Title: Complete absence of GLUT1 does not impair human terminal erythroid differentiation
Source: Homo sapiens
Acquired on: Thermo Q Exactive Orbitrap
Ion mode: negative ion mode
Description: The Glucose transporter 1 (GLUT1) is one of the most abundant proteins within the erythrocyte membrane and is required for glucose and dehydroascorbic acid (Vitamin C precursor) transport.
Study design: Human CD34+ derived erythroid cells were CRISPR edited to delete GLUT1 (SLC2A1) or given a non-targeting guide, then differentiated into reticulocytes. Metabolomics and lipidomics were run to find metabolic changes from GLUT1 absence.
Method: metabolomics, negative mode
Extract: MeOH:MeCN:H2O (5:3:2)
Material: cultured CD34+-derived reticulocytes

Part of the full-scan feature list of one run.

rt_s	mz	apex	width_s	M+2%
113	263.1284	1.2e4	2	-
113	197.1174	9.6e3	5	-
113	304.0358	8.5e3	9	-
113	223.1697	6.9e3	2	-
113	161.0443	6.8e3	15	-
113	263.1649	6.5e3	5	-
113	273.1705	6.2e3	2	-
113	85.0279	5.3e3	5	-
113	131.0335	4.8e3	11	-
113	145.0313	4.7e3	11	-
113	129.0906	5.7e4	3	-
113	350.1251	5.1e4	2	-
113	243.1597	4.4e4	2	-
113	365.0728	4.4e4	2	-
113	323.1062	4.1e4	2	-
113	365.1400	2.9e4	2	-
113	349.1089	2.8e4	2	-
113	295.0856	1.3e4	9	-
113	211.1264	1.1e4	10	-
113	239.1285	1.0e4	5	-
113	315.0986	9.6e3	2	-
113	568.3619	9.3e3	12	-
113	371.0838	6.6e3	5	-
113	167.1065	5.4e3	7	-
114	239.0667	3.9e4	2	-
114	253.1441	3.8e4	2	-
114	209.1539	3.1e4	3	-
114	449.1292	2.6e4	6	-
114	169.0858	2.4e4	4	-
114	231.1749	2.1e4	2	-
114	201.9052	2.1e4	11	-
114	321.1738	1.9e4	2	-
114	211.1332	1.8e4	7	-
114	150.0006	1.8e4	2	-
114	383.0096	1.5e4	6	-
114	125.0957	1.3e4	3	-
114	238.9122	1.3e4	8	-
114	219.1019	1.2e4	2	-
114	275.1686	1.1e4	2	-
114	179.0550	9.6e3	14	-
114	470.3484	7.8e3	9	-
114	417.2308	7.8e3	9	-
114	316.8898	7.7e3	4	-
114	478.1979	6.9e3	3	-
114	353.2156	5.9e3	6	-
114	337.1644	5.9e3	4	-
114	217.8793	4.6e3	3	-
114	171.0652	4.2e3	16	-
114	305.0793	4.8e4	2	-
114	291.1600	4.6e4	2	-
114	291.1998	3.3e4	2	-
114	555.2727	3.0e4	2	-
114	351.1196	2.1e4	2	-
114	571.2886	1.7e4	2	-
114	383.0442	1.6e4	2	-
114	295.0502	1.2e4	4	-
114	323.1684	1.2e4	2	-
114	371.2257	9.6e3	12	-
114	235.0971	9.5e3	5	-
114	378.2411	8.6e3	7	-
114	448.1329	7.3e3	6	-
114	411.2339	4.5e3	5	-
115	379.1558	5.8e4	2	-
115	566.3458	4.7e4	4	-
115	377.1608	4.0e4	1	-
115	411.0934	3.2e4	2	-
115	396.1455	2.1e4	2	-
115	395.1296	1.3e4	2	-
115	393.1344	1.2e4	2	-
115	419.2468	8.7e3	14	-
115	329.1967	8.0e3	2	-
115	256.2358	7.8e3	11	-
115	395.2386	7.5e3	7	-
115	173.0808	7.4e3	12	-
115	406.2705	7.1e3	13	-
115	355.2307	6.6e3	5	-
115	223.1332	6.5e3	6	-
115	327.2173	6.4e3	7	-
115	255.1962	6.1e3	2	-
115	306.0327	5.0e3	6	-
115	233.1542	5.0e3	3	-
115	283.1545	4.9e3	6	-
115	215.1645	5.2e4	3	-
115	597.3043	2.8e4	2	-
115	281.1756	2.0e4	4	-
115	305.2153	1.8e4	3	-
115	183.0117	1.6e4	4	-
115	329.2879	1.2e4	6	-
115	253.2169	8.3e3	7	-
115	99.0073	6.8e3	4	-
115	251.1649	5.5e3	2	-
115	844.5309	4.4e3	6	-
116	152.0340	5.7e4	3	-
116	199.1330	5.5e4	6	-
116	393.1715	5.0e4	2	-
116	177.0909	4.3e4	2	-
116	425.1094	3.5e4	2	-
116	557.2878	2.5e4	2	-
116	409.1455	1.6e4	2	-
116	673.1861	1.3e4	2	-
116	255.1598	1.2e4	6	-
116	649.1418	1.1e4	3	-
116	775.2727	1.1e4	2	-
116	633.2134	9.8e3	2	-
116	676.1602	9.5e3	2	-
116	79.9548	8.2e3	5	-
116	285.2068	7.8e3	7	-
116	311.1862	4.0e4	1	-
116	421.2263	3.8e4	2	-
116	609.2134	1.8e4	2	-
116	323.1895	1.8e4	2	-
116	235.1334	1.5e4	2	-
116	303.2326	1.3e4	3	-
116	482.2538	1.2e4	5	-
116	389.2363	6.5e3	12	-
117	559.3036	4.9e4	2	-
117	529.3046	4.3e4	1	-
117	277.1440	4.0e4	2	-
117	265.1806	2.7e4	2	-
117	257.1754	2.6e4	4	-
117	573.3301	2.6e4	1	-
117	407.1870	2.2e4	2	-
117	350.2100	1.5e4	3	-
117	269.2120	1.3e4	3	-
117	411.2393	9.3e3	2	-
117	367.2613	5.7e3	5	-
117	535.3037	4.3e4	2	-
117	667.3068	3.2e4	2	-
117	439.1247	3.1e4	2	-
117	307.1946	3.1e4	2	-
117	307.1548	2.6e4	2	-
117	404.2761	2.4e4	2	-
117	923.5046	2.1e4	3	-
117	373.0448	2.1e4	4	-
117	377.2574	2.1e4	2	-
117	225.1490	1.8e4	5	-
117	947.5048	1.6e4	3	-
117	287.1288	1.4e4	2	-
117	270.2072	1.1e4	2	-
117	319.2310	8.6e3	2	-
117	216.0125	6.8e3	17	-
117	483.7635	5.8e3	5	-
118	378.1530	5.8e4	2	-
118	351.1341	5.6e4	2	-
118	377.1370	5.5e4	3	-
118	433.0930	2.1e4	2	-
118	573.2071	2.1e4	2	-
118	375.1788	2.0e4	2	-
118	394.1265	2.0e4	2	-
118	353.1314	1.8e4	2	-
118	343.2125	1.5e4	2	-
118	401.3017	1.5e4	2	-
118	367.1084	1.4e4	3	-
118	677.3574	1.4e4	2	-
118	71.0122	1.1e4	3	-
118	638.3306	1.0e4	2	-
118	192.1147	8.6e3	2	-
118	205.1229	8.5e3	2	-
118	285.1704	6.8e3	5	-
118	694.3566	5.9e3	4	-
118	209.1538	4.6e4	3	-
118	351.0342	3.9e4	2	72
118	949.5203	3.4e4	2	-
118	417.2101	3.0e4	2	-
118	678.3614	2.5e4	3	-
118	925.5197	2.5e4	2	-
118	701.4481	2.3e4	2	-
118	353.2154	2.2e4	2	-
118	561.3197	2.1e4	2	-
118	353.1554	1.8e4	2	-
118	750.5308	1.6e4	5	-
118	462.2566	1.3e4	2	-
118	624.2249	1.3e4	2	-
118	748.5688	1.1e4	3	-
118	767.5183	1.0e4	6	-
118	215.0505	5.8e4	2	-
118	315.0576	5.8e4	2	-
118	511.3036	5.6e4	2	-
118	409.0956	3.2e4	2	-
118	372.1660	2.5e4	2	-
118	538.3139	2.3e4	2	-
118	654.3621	1.7e4	2	-
118	572.3366	1.6e4	3	-
118	608.3201	1.5e4	3	-
118	951.5355	1.5e4	2	-
118	345.1467	1.4e4	3	-
118	311.1766	1.2e4	2	-
118	483.2607	1.1e4	9	-
118	316.0571	1.0e4	2	-
118	464.3140	9.5e3	6	-
118	792.5307	8.8e3	7	-
118	475.2657	8.1e3	4	-
119	118.9254	3.6e4	14	-
119	513.3093	3.2e4	2	-
119	365.0879	2.5e4	2	-
119	267.1137	2.4e4	3	-
119	305.0668	1.9e4	2	-
119	537.3193	1.2e4	3	-
119	341.0434	1.2e4	2	-
119	162.9125	9.4e3	8	-
119	155.1065	8.3e3	12	-
119	235.1700	6.1e3	3	-
119	489.2770	5.1e4	2	-
119	192.0656	3.0e4	2	-
119	365.2361	3.0e4	2	-
119	364.2492	2.6e4	2	-
119	229.1803	2.1e4	2	-
119	397.2540	6.0e3	3	-
120	958.5165	4.9e4	4	-
120	803.5633	4.0e4	9	-
120	940.9828	2.8e4	3	-
120	945.5091	2.6e4	2	-
120	479.2831	2.4e4	1	-
120	811.5313	2.1e4	6	-
120	877.4911	2.0e4	3	-
120	960.0223	1.6e4	3	-
120	481.2991	1.6e4	3	-
120	927.5334	1.0e4	2	-
120	214.1522	5.7e3	4	-
120	804.5748	4.0e4	10	21
120	211.0943	3.9e4	2	-
120	241.0391	3.3e4	3	-
120	437.2669	2.8e4	2	-
120	277.0330	2.5e4	2	-
120	409.2622	2.0e4	2	-
120	551.3800	1.8e4	1	-
120	444.1423	1.5e4	4	-
120	819.5505	1.4e4	8	-
120	447.1714	1.2e4	14	-
120	193.0860	1.2e4	3	-
120	343.2672	1.1e4	7	-
120	784.5107	9.0e3	4	-
120	807.5881	8.5e3	6	-
120	718.5305	8.5e3	4	-
120	313.1646	5.2e3	4	-
121	473.4024	4.4e4	2	-
121	227.0215	3.9e4	2	-
121	91.0190	3.3e4	2	-
121	243.0322	3.1e4	2	-
121	74.9881	2.9e4	2	-
121	357.1223	2.5e4	7	-
121	271.1910	2.1e4	2	-
121	159.9379	2.0e4	7	-
121	311.1169	1.7e4	5	-
121	764.5808	1.6e4	5	-
121	383.1743	1.6e4	6	-
121	828.5749	1.6e4	7	-
121	281.1753	1.6e4	2	-
121	314.0783	1.5e4	3	-
121	299.1859	1.4e4	3	-
121	251.1647	1.3e4	3	-
121	287.0614	1.1e4	2	-
121	359.2621	1.1e4	13	-
121	762.5641	1.0e4	3	-
121	886.4530	9.9e3	5	-
121	842.5907	9.1e3	7	-
121	267.1600	8.3e3	3	-
121	128.0338	7.9e3	6	-
121	822.5712	7.1e3	3	-
121	825.5478	7.0e3	8	-
121	411.2342	6.1e3	5	-
121	849.5966	5.0e3	6	-
121	810.5278	4.7e4	7	-
121	888.4689	4.5e4	4	-
121	808.5126	3.3e4	6	-
121	832.6066	3.2e4	8	-
121	393.1006	3.2e4	1	-
121	834.5290	3.2e4	6	-
121	793.5345	2.7e4	8	-
121	790.5960	2.5e4	9	-
121	940.4806	2.5e4	4	-
121	193.1587	2.5e4	1	-
121	307.1547	2.3e4	3	-
121	959.5207	2.3e4	4	-
121	854.4971	2.2e4	6	42
121	429.1800	2.1e4	8	-
121	830.4970	2.0e4	7	-
121	877.9920	1.9e4	3	-
121	664.3831	1.8e4	2	-
121	747.5655	1.8e4	8	-
121	862.5590	1.8e4	4	-
121	289.1440	1.7e4	1	-
121	782.4970	1.6e4	5	-
121	746.5336	1.6e4	3	-
121	800.5442	1.6e4	5	-
121	826.5586	1.5e4	7	-
121	832.5115	1.5e4	3	-
121	766.5153	1.5e4	4	-
121	946.0113	1.4e4	3	-
121	367.1600	1.4e4	7	-
121	830.5905	1.4e4	10	-
121	283.1912	1.2e4	6	-
121	860.4379	1.1e4	5	-
121	376.2254	1.1e4	4	-
121	864.4827	1.0e4	4	-
121	701.5321	9.2e3	3	-
121	858.6223	8.4e3	7	-
121	422.1490	8.2e3	4	-
121	158.9742	7.3e3	8	-
121	531.2476	7.1e3	5	-
121	343.2307	6.9e3	6	-
121	371.0838	5.6e3	3	-
121	463.2309	4.4e4	2	-
121	249.1126	3.9e4	2	-
121	177.0909	3.4e4	2	-
121	836.5438	3.4e4	6	-
121	245.1210	3.3e4	2	-
121	405.2674	2.3e4	15	-
121	441.2489	2.2e4	2	-
121	277.1441	2.0e4	2	-
121	219.1747	1.9e4	4	-
121	724.5283	1.5e4	13	-
121	806.4978	1.1e4	8	-
121	821.5655	6.4e3	6	-
121	816.6118	6.0e3	5	-
122	297.1703	1.5e4	2	-
122	87.0440	1.4e4	2	-
122	485.2753	1.3e4	2	-
122	87.0425	1.3e4	2	-
122	865.5787	7.3e3	3	-
122	131.0699	6.0e3	2	-
122	169.1221	8.8e3	3	-
122	554.3457	6.8e3	6	-
122	639.1269	3.7e3	2	-
123	154.0622	1.3e4	2	-
123	287.1860	1.2e4	2	-
123	447.0634	1.0e4	3	-
123	498.2619	7.7e3	2	-
123	479.3195	3.9e4	2	-
123	243.1960	2.3e4	3	-
123	258.0516	2.3e4	1	-
123	339.2356	1.6e4	6	-
123	219.1019	1.3e4	2	-
123	225.0069	7.9e3	3	-
123	597.3674	5.4e3	3	-
123	227.1646	5.0e4	6	-
123	493.3352	4.7e4	2	-
123	267.1136	2.5e4	2	-
123	467.2317	2.1e4	8	-
123	191.1066	2.0e4	7	-
123	513.2369	1.3e4	5	-
123	685.4625	1.2e4	5	-
123	421.2622	1.0e4	13	-
123	120.8952	8.8e3	2	-
123	243.0843	7.0e3	2	-
123	269.2117	6.4e3	3	-
123	341.2512	4.8e3	2	-
123	783.5017	3.9e3	2	-
123	854.5903	3.6e3	2	-
124	311.2228	4.8e4	3	-
124	389.0763	4.6e4	2	-
124	425.0528	2.4e4	2	-
124	366.2202	8.2e3	4	-
124	381.1947	8.0e3	2	-
124	233.1541	6.8e3	5	-
124	753.5637	6.2e3	3	-
124	71.0122	6.1e3	3	-
124	403.2878	5.9e3	2	-
124	198.0631	5.4e3	3	-
124	373.2776	3.9e3	2	-
124	241.1805	4.1e4	7	-
124	285.2068	2.5e4	4	-
124	167.1429	1.2e4	2	-
125	345.1677	5.9e4	5	-
125	255.1959	4.9e4	3	-
125	207.1381	1.1e4	5	-
125	697.4621	4.3e4	3	-
125	710.4701	3.2e4	3	-
125	581.3711	2.8e4	4	-
125	684.4540	2.1e4	2	-
125	253.1808	1.9e4	3	-
125	864.5749	1.2e4	2	-
125	446.1699	5.8e4	16	-
125	593.3247	5.7e4	2	-
125	195.9046	5.6e4	2	-
125	583.3845	5.3e4	2	-
125	724.4845	4.7e4	2	-
125	175.1118	4.7e4	1	-
125	919.7592	4.0e4	1	-
125	309.1718	3.8e4	2	-
125	69.4203	3.8e4	1	-
125	824.5486	3.3e4	2	-
125	723.4784	2.8e4	2	-
125	750.5428	2.5e4	3	-
125	695.4637	2.4e4	2	-
125	441.2620	1.5e4	2	-
126	291.1597	5.0e4	2	-
126	367.2609	3.5e4	3	-
126	685.9637	3.4e4	2	-
126	473.2194	3.3e4	3	-
126	180.0325	1.8e4	4	-
126	312.1488	4.6e4	1	-
126	529.1372	4.1e4	2	-
126	233.1904	3.5e4	2	-
126	461.2023	2.8e4	2	-
126	120.8952	2.8e4	1	-
126	181.1587	1.9e4	3	-
127	361.1420	2.2e4	5	-
127	257.2116	1.7e4	2	-
127	327.2176	1.5e4	2	-
